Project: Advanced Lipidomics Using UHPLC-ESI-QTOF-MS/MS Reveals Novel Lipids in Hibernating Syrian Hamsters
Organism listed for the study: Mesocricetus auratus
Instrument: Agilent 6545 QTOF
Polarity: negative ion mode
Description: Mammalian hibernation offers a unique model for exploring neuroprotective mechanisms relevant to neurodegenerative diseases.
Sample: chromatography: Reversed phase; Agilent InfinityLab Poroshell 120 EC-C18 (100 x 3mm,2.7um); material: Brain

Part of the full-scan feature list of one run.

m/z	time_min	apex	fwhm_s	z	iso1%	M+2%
517.298	8.49	6.5e2	8	-	-	-
968.605	8.49	5.6e2	8	1	67	-
828.515	8.50	1.4e3	8	1	52	-
910.517	8.50	6.5e2	6	1	69	-
842.590	8.51	7.5e2	10	-	-	-
788.558	8.51	1.1e3	8	-	-	-
124.966	8.51	5.4e2	21	-	-	-
160.934	8.51	5.0e2	8	-	-	-
790.532	8.52	5.0e2	12	-	-	-
888.616	8.52	2.5e3	9	1	30	-
889.636	8.52	7.0e2	7	-	-	-
942.005	8.53	5.9e2	48	-	-	-
226.163	8.53	5.3e2	8	-	-	-
80.963	8.53	5.0e2	36	-	-	-
763.513	8.53	4.9e2	7	-	-	-
776.524	8.53	8.9e2	8	-	-	-
582.368	8.53	6.3e2	48	-	-	-
365.267	8.53	5.6e2	57	-	-	-
93.045	8.54	4.9e2	7	-	-	-
787.556	8.55	1.6e3	9	-	-	-
858.525	8.56	5.9e2	10	-	-	-
593.019	8.56	1.0e3	56	-	-	-
812.544	8.57	5.7e2	16	-	-	-
728.531	8.58	2.3e3	9	1	26	-
752.530	8.58	6.6e2	10	-	-	-
110.007	8.58	6.2e2	3	-	-	-
282.955	8.58	5.1e2	5	-	-	-
888.634	8.59	1.1e3	4	-	-	-
158.938	8.59	5.4e2	57	-	-	-
945.567	8.60	1.0e3	10	-	-	-
1027.570	8.60	6.4e2	10	-	-	-
836.543	8.60	1.3e3	20	-	-	-
751.527	8.61	1.7e3	8	-	-	-
185.081	8.63	5.1e2	10	-	-	-
946.573	8.63	7.6e2	9	-	-	-
182.970	8.64	6.4e2	9	-	-	-
117.019	8.65	5.7e2	5	-	-	-
168.972	8.66	2.3e3	73	-	-	-
156.943	8.66	5.7e2	35	-	-	-
119.924	8.66	1.1e3	42	-	-	-
